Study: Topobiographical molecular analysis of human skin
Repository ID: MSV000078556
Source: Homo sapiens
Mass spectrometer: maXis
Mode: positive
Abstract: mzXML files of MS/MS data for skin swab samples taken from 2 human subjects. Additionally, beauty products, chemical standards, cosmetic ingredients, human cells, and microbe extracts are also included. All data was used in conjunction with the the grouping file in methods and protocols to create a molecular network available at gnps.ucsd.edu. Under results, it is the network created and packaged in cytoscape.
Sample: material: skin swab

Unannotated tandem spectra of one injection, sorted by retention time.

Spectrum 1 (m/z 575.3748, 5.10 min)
558.3336 = 27
557.3328 = 79
540.3215 = 22
539.3247 = 40
416.2325 = 18
415.2325 = 72
399.2390 = 10
388.2422 = 18
387.2372 = 100
370.2290 = 15
369.2275 = 47
365.1371 = 16
337.1028 = 26
261.1118 = 9
245.1395 = 32
227.1267 = 62
171.1021 = 14
125.0968 = 18

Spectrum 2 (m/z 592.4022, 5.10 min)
575.3409 = 23
559.3286 = 15
558.3352 = 21
557.3325 = 100
540.3256 = 20
539.3233 = 35
537.3428 = 16
416.2307 = 22
415.2334 = 54
387.2375 = 80
371.2364 = 15
369.2255 = 51
227.1275 = 48
171.1075 = 16
135.1140 = 13
125.0957 = 23
107.0837 = 14
91.0537 = 15

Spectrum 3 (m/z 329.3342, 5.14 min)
286.9808 = 9
277.2124 = 8
269.2697 = 21
268.2655 = 100
253.0751 = 11
201.1680 = 8
196.9930 = 7
179.1371 = 14
167.1080 = 7
167.0694 = 12
163.0769 = 9
149.0597 = 66
139.0734 = 8
136.9297 = 8
113.0995 = 9
107.0868 = 10
105.0362 = 16
99.0439 = 9

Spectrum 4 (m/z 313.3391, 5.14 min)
311.2154 = 13
295.2886 = 12
295.2235 = 16
279.2375 = 13
275.1980 = 17
269.2672 = 11
268.2637 = 60
259.2058 = 11
256.1205 = 9
228.0499 = 9
215.0538 = 9
153.0890 = 8
150.0611 = 36
149.0593 = 100
141.9561 = 8
141.1306 = 9
105.0335 = 40
99.0478 = 8

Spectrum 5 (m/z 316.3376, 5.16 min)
314.3256 = 20
296.1467 = 9
283.2777 = 8
283.0970 = 7
280.2303 = 9
277.1142 = 8
269.2718 = 9
245.2295 = 8
223.1564 = 10
190.0654 = 10
181.1652 = 7
178.0609 = 11
175.1072 = 7
150.0628 = 21
149.0597 = 100
133.1017 = 8
106.0411 = 8
105.0336 = 38

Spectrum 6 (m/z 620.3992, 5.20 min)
603.3410 = 12
586.3253 = 34
585.3264 = 76
568.3193 = 12
567.3175 = 62
417.2410 = 10
416.2310 = 32
415.2332 = 100
401.2213 = 8
398.2281 = 11
397.2225 = 40
337.1048 = 39
335.2155 = 15
228.1286 = 18
227.1269 = 41
143.1096 = 9
125.0980 = 10
97.1009 = 10

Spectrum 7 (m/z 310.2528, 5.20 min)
293.1715 = 61
291.1953 = 100
288.2517 = 34
278.1477 = 39
245.1909 = 36
235.0808 = 37
234.0911 = 42
227.1649 = 36
201.0522 = 37
195.1450 = 36
193.1268 = 44
189.1291 = 63
185.1094 = 36
175.1334 = 34
155.0706 = 37
147.0778 = 34
125.0610 = 34
116.0683 = 42

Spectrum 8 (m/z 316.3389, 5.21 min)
301.1251 = 6
294.1382 = 5
288.1168 = 5
279.2362 = 7
243.8366 = 5
233.1886 = 5
222.0755 = 5
219.2109 = 9
219.0137 = 5
187.1085 = 5
177.1627 = 6
150.0615 = 16
149.0595 = 100
142.0958 = 5
119.0843 = 5
107.0859 = 10
106.0850 = 12
105.0328 = 19

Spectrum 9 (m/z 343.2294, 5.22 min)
327.3092 = 13
326.3041 = 17
310.2943 = 7
309.2986 = 21
308.2934 = 100
291.2652 = 11
279.2830 = 9
278.2851 = 10
276.2683 = 15
242.2469 = 7
240.2328 = 7
226.2293 = 8
225.2198 = 11
203.1070 = 6
164.0774 = 14
163.0754 = 77
151.1535 = 11
105.0322 = 23

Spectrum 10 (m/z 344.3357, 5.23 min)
327.3084 = 6
326.3057 = 12
316.1540 = 3
310.2894 = 3
309.2969 = 35
308.2952 = 100
296.2996 = 4
291.2699 = 4
278.2827 = 9
276.2684 = 4
263.2795 = 4
242.2477 = 5
225.2228 = 5
207.2102 = 3
164.0787 = 8
163.0754 = 74
115.0446 = 3
105.0334 = 27

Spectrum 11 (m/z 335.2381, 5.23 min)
333.1696 = 51
319.1786 = 32
275.1649 = 34
257.9916 = 36
220.1332 = 34
210.9969 = 27
183.0110 = 27
163.0742 = 27
155.0731 = 27
151.0605 = 27
150.0621 = 88
149.0932 = 47
149.0573 = 100
137.0972 = 31
135.0793 = 28
116.0533 = 27
115.0467 = 43
105.0351 = 34

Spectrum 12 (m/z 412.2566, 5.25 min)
409.2120 = 4
396.2063 = 4
395.2043 = 9
377.1947 = 19
274.1755 = 6
273.1688 = 31
201.1102 = 25
195.1022 = 8
179.0918 = 4
178.0950 = 19
177.0911 = 100
131.0830 = 3
126.0547 = 3
123.0443 = 6
111.0454 = 5
106.0363 = 5
105.0667 = 4
105.0334 = 32

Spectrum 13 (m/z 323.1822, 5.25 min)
321.2039 = 22
321.1094 = 100
306.1747 = 5
285.2823 = 5
265.2506 = 4
259.1737 = 4
253.0907 = 4
203.1509 = 5
197.0132 = 4
177.0859 = 4
161.0620 = 5
154.0794 = 4
147.0778 = 7
133.0646 = 4
131.0797 = 4
129.0708 = 4
127.1172 = 4
123.0415 = 4

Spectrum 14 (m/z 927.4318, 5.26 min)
924.0067 = 74
923.0147 = 100
834.6952 = 35
601.3633 = 36
534.2970 = 35
507.2287 = 44
468.0064 = 35
433.1406 = 35
335.4045 = 36
322.9350 = 44
263.2006 = 35
247.1499 = 46
227.1350 = 36
207.1161 = 37
179.0918 = 35
166.0814 = 37
106.0748 = 37
105.0871 = 44

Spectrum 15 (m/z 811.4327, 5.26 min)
735.9366 = 8
735.3812 = 8
681.3321 = 9
644.2567 = 8
628.8720 = 8
572.7509 = 8
518.0570 = 8
448.2323 = 9
419.2582 = 9
419.2146 = 9
418.1932 = 29
417.1868 = 100
361.1882 = 8
331.2193 = 12
253.0907 = 9
245.0707 = 7
163.0793 = 9
125.1033 = 9

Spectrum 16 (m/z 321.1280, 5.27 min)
319.2297 = 74
319.1880 = 74
305.1647 = 74
303.1812 = 74
279.2337 = 82
279.1533 = 78
245.1826 = 78
241.1337 = 74
233.1535 = 56
180.1442 = 100
165.0018 = 70
163.1072 = 70
151.1100 = 89
150.0585 = 78
135.1162 = 89

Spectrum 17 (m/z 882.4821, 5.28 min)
880.5044 = 6
866.4073 = 18
865.4037 = 38
743.3038 = 5
671.2928 = 9
528.2111 = 5
433.2023 = 7
422.4202 = 5
389.1773 = 6
385.1823 = 7
346.1616 = 6
217.1081 = 20
173.0807 = 28
156.0735 = 8
155.0710 = 100
137.0622 = 6
127.0744 = 9
111.0441 = 18

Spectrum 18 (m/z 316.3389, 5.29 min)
298.3085 = 20
256.2331 = 24
255.2316 = 97
155.1068 = 20
150.0623 = 32
149.0594 = 100
106.0865 = 51
105.0342 = 44

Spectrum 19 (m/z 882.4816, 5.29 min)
880.5242 = 11
867.4129 = 13
866.3981 = 29
865.4943 = 9
865.4073 = 63
799.3321 = 12
671.2769 = 13
389.1827 = 18
218.1084 = 12
217.1076 = 36
213.0466 = 9
173.0833 = 49
157.0760 = 10
156.0754 = 17
155.0702 = 100
127.0756 = 12
125.0603 = 9
111.0441 = 24

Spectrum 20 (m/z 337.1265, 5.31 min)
335.2169 = 100
335.1774 = 11
328.1511 = 18
319.1946 = 17
303.1523 = 16
301.0804 = 21
285.1582 = 19
280.1044 = 20
261.1309 = 21
257.2413 = 17
239.0729 = 18
236.1522 = 20
207.0333 = 18
180.0030 = 17
145.0954 = 17
119.0931 = 23
109.0971 = 23
105.0362 = 19

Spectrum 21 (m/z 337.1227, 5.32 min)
335.2205 = 100
322.2852 = 16
321.2866 = 18
259.1714 = 15
239.1866 = 15
234.1582 = 14
171.1440 = 14
169.0334 = 16
157.1025 = 21
149.0593 = 15
147.0056 = 16
143.1120 = 14
135.0794 = 17
128.0672 = 18
121.0647 = 14
105.0321 = 15
84.8824 = 15

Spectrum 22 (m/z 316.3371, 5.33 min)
299.2616 = 7
299.2169 = 8
299.1790 = 8
298.7115 = 7
267.1246 = 7
263.2352 = 8
255.2262 = 10
251.1273 = 7
177.0886 = 7
150.0610 = 19
149.8079 = 7
149.0589 = 100
147.1141 = 7
141.0951 = 7
139.0737 = 8
106.0859 = 7
106.0373 = 7
105.0335 = 63

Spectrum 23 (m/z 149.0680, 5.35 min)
139.0784 = 5
139.0456 = 5
107.0426 = 6
106.0388 = 12
105.0339 = 100
104.8712 = 5

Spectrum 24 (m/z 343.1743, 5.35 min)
307.1931 = 10
305.0746 = 7
287.0211 = 11
285.0313 = 19
284.0327 = 10
283.0282 = 13
269.0065 = 10
267.0183 = 35
265.0130 = 7
220.9888 = 10
197.0160 = 7
190.1202 = 7
164.0793 = 12
163.0760 = 100
149.0598 = 53
106.0357 = 10
105.0342 = 99
84.9007 = 7

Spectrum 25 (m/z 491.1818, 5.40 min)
476.1069 = 5
475.1066 = 18
389.0907 = 2
371.0806 = 9
336.0954 = 3
335.0985 = 10
334.0971 = 100
285.0644 = 3
267.0564 = 4
215.0208 = 3
197.0130 = 3
179.0014 = 2
160.9911 = 3
150.0634 = 2
149.0593 = 20
105.0335 = 12

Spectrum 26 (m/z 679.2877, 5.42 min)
587.9534 = 4
504.2711 = 5
423.6638 = 4
380.1655 = 4
367.2450 = 7
366.1401 = 31
365.1356 = 100
338.1090 = 28
337.1048 = 56
268.2013 = 4
249.1557 = 4
232.2424 = 4
226.9554 = 4
168.1067 = 4
152.0747 = 4
129.0727 = 4
105.0729 = 5
105.0342 = 4

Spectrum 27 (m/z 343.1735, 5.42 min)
341.4029 = 7
324.1260 = 7
323.0781 = 6
320.1545 = 6
285.2623 = 6
167.0848 = 6
164.0797 = 13
163.0762 = 100
161.1378 = 6
160.1022 = 8
158.9947 = 6
149.0585 = 12
147.1141 = 6
121.1019 = 8
119.0475 = 6
106.0373 = 7
105.0341 = 48
98.9845 = 7

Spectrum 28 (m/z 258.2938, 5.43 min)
240.2716 = 100
239.1190 = 25
234.1187 = 26
225.1946 = 26
225.1600 = 32
206.0903 = 26
187.0297 = 25
181.1144 = 22
167.1105 = 22
164.0813 = 24
163.1048 = 22
163.0755 = 75
143.1083 = 40
127.0366 = 21
125.0961 = 22
121.1041 = 24
109.1033 = 23
105.0342 = 29

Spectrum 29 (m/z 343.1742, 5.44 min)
322.6601 = 5
313.6878 = 6
307.1898 = 8
300.9907 = 5
255.0621 = 5
254.2309 = 6
191.1415 = 5
176.0926 = 6
169.0592 = 6
164.9943 = 5
164.0801 = 25
163.0759 = 100
149.0599 = 9
127.0792 = 6
121.1032 = 6
119.0865 = 6
106.0800 = 5
105.0334 = 66

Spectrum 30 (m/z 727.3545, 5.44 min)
725.3788 = 81
709.4207 = 66
707.4011 = 55
412.2445 = 77
411.2371 = 48
355.2153 = 42
337.1018 = 100
295.1998 = 39
245.1343 = 41
226.1641 = 70
205.0669 = 45
155.0871 = 38
154.0795 = 38
141.0686 = 66
136.0841 = 41
133.0949 = 38
128.1078 = 42
109.0659 = 47

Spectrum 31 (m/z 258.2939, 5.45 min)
249.1304 = 33
241.0658 = 36
240.2673 = 70
225.1835 = 46
174.1639 = 34
171.1040 = 44
163.0757 = 100
149.1369 = 49
145.0953 = 37
133.1017 = 36
126.0591 = 33
125.0972 = 59
123.1187 = 34
117.0923 = 31
111.0808 = 67
105.0331 = 33
103.0758 = 53
103.0568 = 34

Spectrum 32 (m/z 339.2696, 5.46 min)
337.1051 = 100

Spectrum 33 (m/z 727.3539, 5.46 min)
724.4736 = 85
689.4102 = 94
667.2884 = 91
546.6751 = 71
498.2392 = 74
450.2592 = 71
406.2371 = 85
359.1883 = 71
337.1035 = 100
286.1829 = 88
277.1605 = 76
226.1675 = 74
213.0872 = 79
210.1458 = 85
161.0960 = 76
114.1018 = 74
105.0341 = 82
91.0841 = 79

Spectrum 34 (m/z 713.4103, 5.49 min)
661.3688 = 62
573.3651 = 65
545.1145 = 62
541.3378 = 82
505.1151 = 62
492.2864 = 65
465.2793 = 67
441.2163 = 67
416.2078 = 62
311.8558 = 65
281.1801 = 67
247.0918 = 72
245.1299 = 67
230.1594 = 72
226.1453 = 62
129.0694 = 100
107.0858 = 100
99.0834 = 65

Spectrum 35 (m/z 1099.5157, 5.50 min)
1094.5129 = 46
979.4141 = 48
920.3813 = 65
919.3875 = 46
860.3779 = 48
859.3678 = 46
799.3525 = 100
679.3101 = 72
560.2868 = 60
417.2446 = 88
375.2312 = 52
358.2471 = 46
219.1315 = 42
193.1019 = 40
192.1158 = 49
191.0828 = 63
165.0734 = 43
129.0758 = 49

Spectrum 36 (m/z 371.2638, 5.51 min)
369.2365 = 53
335.2672 = 41
315.1721 = 31
291.1487 = 25
233.0612 = 26
227.1268 = 57
190.1189 = 38
189.1118 = 100
172.1051 = 24
171.1027 = 85
169.1549 = 25
161.1292 = 25
135.0831 = 45
127.1099 = 59
125.0965 = 37
121.0407 = 28
109.1012 = 47
105.0383 = 24

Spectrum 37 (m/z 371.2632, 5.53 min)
369.2584 = 83
351.2744 = 32
339.2498 = 32
321.1868 = 31
310.1833 = 42
301.1010 = 45
298.0967 = 36
266.1182 = 39
227.1273 = 65
217.1435 = 52
189.1124 = 91
171.0998 = 55
161.0898 = 31
153.0865 = 31
127.1142 = 100
125.0956 = 69
122.1061 = 35
115.0745 = 31

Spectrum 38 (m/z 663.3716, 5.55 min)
661.3920 = 56
625.3514 = 39
621.3610 = 43
563.3685 = 37
395.1694 = 44
373.2349 = 46
365.1295 = 66
350.2135 = 44
349.2009 = 100
338.1043 = 49
337.1040 = 93
329.2106 = 43
249.1121 = 70
210.0277 = 39
183.0997 = 37
149.0592 = 44
135.1134 = 37
105.0790 = 37

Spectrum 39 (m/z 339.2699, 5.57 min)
337.2299 = 11
337.1053 = 100
322.6851 = 4
321.2189 = 3
320.2184 = 4
310.2604 = 3
299.2891 = 4
260.1262 = 4
258.0971 = 4
220.1245 = 4
202.0516 = 4
181.0662 = 3
163.0739 = 3
136.9250 = 4
127.9953 = 3
124.0825 = 3
124.0360 = 4
109.1012 = 4

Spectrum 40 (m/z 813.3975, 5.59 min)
811.4569 = 68
802.3373 = 61
734.3631 = 75
732.3569 = 70
573.2676 = 100
311.2032 = 57
264.2017 = 70
237.1616 = 57
227.1289 = 84
210.1251 = 59
185.1403 = 55
180.9940 = 77
172.0974 = 55
167.0874 = 55
155.0881 = 98
145.1021 = 59
127.0590 = 57
95.0842 = 57

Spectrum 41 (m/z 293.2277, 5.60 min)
275.2006 = 33
275.1551 = 13
247.2084 = 23
229.1931 = 15
223.1330 = 26
179.1184 = 14
177.1262 = 42
163.1088 = 23
155.0855 = 13
152.1150 = 25
151.1107 = 100
150.1024 = 13
141.0906 = 15
135.1188 = 15
135.0803 = 20
125.0951 = 15
121.0625 = 15
93.0682 = 13

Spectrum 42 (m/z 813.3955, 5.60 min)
811.3917 = 59
810.4896 = 67
793.4690 = 69
731.3433 = 55
714.8127 = 53
492.2706 = 53
465.2921 = 55
422.1835 = 55
273.1568 = 51
262.0601 = 49
251.1827 = 100
217.1464 = 53
181.1197 = 55
163.0743 = 53
151.1101 = 53
135.0770 = 55
131.0863 = 49
129.0659 = 49

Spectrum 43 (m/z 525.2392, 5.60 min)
490.0058 = 58
467.3444 = 51
365.2313 = 87
365.1341 = 51
350.9353 = 53
318.1226 = 49
311.1213 = 98
309.1372 = 51
254.1388 = 60
222.1319 = 53
211.1298 = 51
184.1289 = 58
183.0997 = 49
167.0668 = 51
161.1049 = 53
123.0790 = 100
117.0687 = 49
109.0649 = 62

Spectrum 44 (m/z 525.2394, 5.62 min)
523.2994 = 35
523.2515 = 41
470.5348 = 42
467.3173 = 29
387.0032 = 29
362.1299 = 30
353.1998 = 30
347.6617 = 30
330.2396 = 38
321.1583 = 30
261.1120 = 100
200.1722 = 43
199.1694 = 76
163.0781 = 48
151.1090 = 28
151.0711 = 28
142.9361 = 33
109.1012 = 30

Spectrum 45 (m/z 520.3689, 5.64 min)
518.3208 = 9
503.3299 = 10
502.3273 = 21
480.4787 = 8
455.0775 = 7
425.3063 = 9
409.1277 = 8
321.1789 = 9
247.1012 = 8
221.1174 = 18
184.0744 = 100
177.1062 = 7
163.0760 = 34
124.9999 = 25
119.0800 = 7
117.0917 = 24
105.0317 = 32
104.1074 = 31

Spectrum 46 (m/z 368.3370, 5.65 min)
366.1391 = 100
365.1389 = 19
350.1462 = 14
308.2679 = 36
307.2601 = 96
297.2015 = 17
252.0418 = 14
247.0887 = 12
195.1109 = 12
179.1397 = 12
175.1481 = 13
152.1139 = 13
143.0859 = 13
135.1210 = 31
133.1017 = 13
106.0846 = 34
95.0814 = 16
88.0753 = 12

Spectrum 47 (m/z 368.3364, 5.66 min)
366.3499 = 9
366.1371 = 100
351.2516 = 11
308.2656 = 25
307.2641 = 79
303.1607 = 9
282.2827 = 10
277.2301 = 10
258.1609 = 10
235.1663 = 9
231.1770 = 8
195.1313 = 8
180.0323 = 10
179.1344 = 8
163.0743 = 14
152.0403 = 11
118.9889 = 8
106.0850 = 39

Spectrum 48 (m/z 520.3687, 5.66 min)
517.3762 = 36
517.2820 = 25
503.3347 = 24
503.2430 = 35
325.2222 = 25
265.1072 = 29
221.1130 = 30
185.0728 = 23
184.0741 = 100
175.0756 = 24
163.0763 = 55
144.0984 = 24
125.0005 = 54
117.0917 = 40
111.0809 = 26
105.1096 = 36
105.0362 = 35
104.1066 = 64

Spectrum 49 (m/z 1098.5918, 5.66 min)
1094.4904 = 27
1082.5286 = 27
1081.5016 = 37
705.4034 = 27
642.2600 = 32
575.3234 = 46
529.3316 = 36
527.3071 = 27
511.3094 = 27
261.1347 = 31
259.1394 = 27
217.1064 = 50
179.1105 = 29
173.0798 = 51
157.0810 = 32
155.0686 = 100
154.0942 = 31
99.0438 = 31

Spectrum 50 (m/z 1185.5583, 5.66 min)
1181.5494 = 57
1180.5134 = 38
1126.6003 = 40
1066.4535 = 44
1065.4316 = 53
1050.2611 = 41
1005.4123 = 47
946.4163 = 71
945.3893 = 96
826.3530 = 38
825.3752 = 62
766.3533 = 38
765.3444 = 100
706.3365 = 51
645.3043 = 44
329.1905 = 38
309.1582 = 46
269.1529 = 38

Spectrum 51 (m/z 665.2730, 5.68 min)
663.3736 = 6
662.3954 = 8
456.2955 = 7
374.1843 = 7
365.1316 = 14
353.1261 = 13
352.1241 = 21
351.1205 = 100
338.1043 = 11
337.2094 = 5
337.1034 = 56
320.2531 = 9
302.1265 = 6
267.1538 = 6
255.0588 = 6
248.0334 = 6
221.0871 = 5
147.1116 = 5

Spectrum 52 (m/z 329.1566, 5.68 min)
327.1361 = 6
310.6632 = 7
295.2298 = 13
293.2083 = 13
276.1586 = 9
270.0473 = 7
222.1912 = 7
205.0839 = 7
187.1140 = 6
164.0762 = 11
163.0762 = 39
149.0957 = 6
149.0587 = 100
121.1041 = 6
119.0490 = 16
118.9932 = 7
105.0335 = 34
91.0546 = 6

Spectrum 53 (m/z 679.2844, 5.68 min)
626.3951 = 6
491.2654 = 6
455.2938 = 6
433.3186 = 6
428.3376 = 6
395.2604 = 6
367.1441 = 6
366.1374 = 28
365.1361 = 100
352.1264 = 20
351.1227 = 43
347.2206 = 6
339.1135 = 11
338.1086 = 21
337.1043 = 67
309.1057 = 6
109.0659 = 6
85.9481 = 6

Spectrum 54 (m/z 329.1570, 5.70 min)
294.2153 = 5
293.1299 = 6
286.2897 = 6
269.1269 = 5
267.0532 = 5
259.1619 = 6
237.2167 = 6
193.0843 = 5
191.1140 = 5
163.0759 = 67
150.0693 = 8
149.0599 = 100
147.1165 = 8
144.0173 = 8
119.0491 = 21
106.0371 = 6
105.0325 = 30
91.0557 = 5

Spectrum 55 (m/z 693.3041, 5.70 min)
691.4136 = 7
595.7965 = 6
541.2640 = 6
367.1419 = 13
366.1394 = 30
365.1365 = 100
352.1265 = 20
351.1194 = 97
339.2169 = 6
337.1048 = 6
281.0602 = 7
245.1985 = 6
232.1031 = 6
229.1291 = 8
201.0806 = 6
167.1080 = 6
121.1041 = 6
105.0351 = 6

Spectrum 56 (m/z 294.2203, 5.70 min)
277.1441 = 39
261.2112 = 39
261.1855 = 39
247.1731 = 39
241.1988 = 46
221.1582 = 48
221.1138 = 46
219.1698 = 43
215.1267 = 54
195.0997 = 41
179.1090 = 41
177.1390 = 43
165.1348 = 43
163.1099 = 100
142.0698 = 44
115.0574 = 43
112.0385 = 37
107.0550 = 50

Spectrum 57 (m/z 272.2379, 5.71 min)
254.2077 = 11
227.1322 = 6
191.1718 = 6
189.1566 = 5
184.1792 = 11
183.1736 = 100
165.1654 = 15
135.1187 = 6
123.1180 = 9
121.1030 = 6
110.1045 = 11
109.1013 = 50
107.0468 = 6
105.0689 = 5
96.0897 = 6
95.0850 = 36
91.0598 = 11
90.0546 = 37

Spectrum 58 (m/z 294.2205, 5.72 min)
255.1320 = 55
253.0625 = 39
237.2228 = 100
225.1111 = 39
219.1719 = 77
185.1348 = 39
184.1290 = 41
184.1074 = 54
177.1602 = 36
175.0889 = 39
165.1016 = 43
163.1531 = 48
160.9865 = 37
149.1322 = 39
141.1259 = 43
139.0433 = 39
127.0770 = 50
112.0377 = 55

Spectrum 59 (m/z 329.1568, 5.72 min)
327.3323 = 4
293.2105 = 6
287.2841 = 5
286.2801 = 6
263.2363 = 4
255.2178 = 4
248.1463 = 5
200.1147 = 4
164.0815 = 4
163.0764 = 24
150.0660 = 4
149.0594 = 100
130.0776 = 4
119.0509 = 10
113.0594 = 4
107.0468 = 4
105.0333 = 33
91.0530 = 6

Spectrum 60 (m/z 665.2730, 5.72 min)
663.3887 = 9
621.0393 = 7
533.3144 = 7
353.1295 = 8
352.1203 = 22
351.1205 = 100
341.2817 = 8
338.1049 = 20
337.1040 = 68
315.0627 = 8
272.2257 = 11
257.1555 = 7
215.0189 = 7
163.0769 = 12
160.1173 = 7
152.0698 = 7
149.0986 = 7
125.0923 = 9
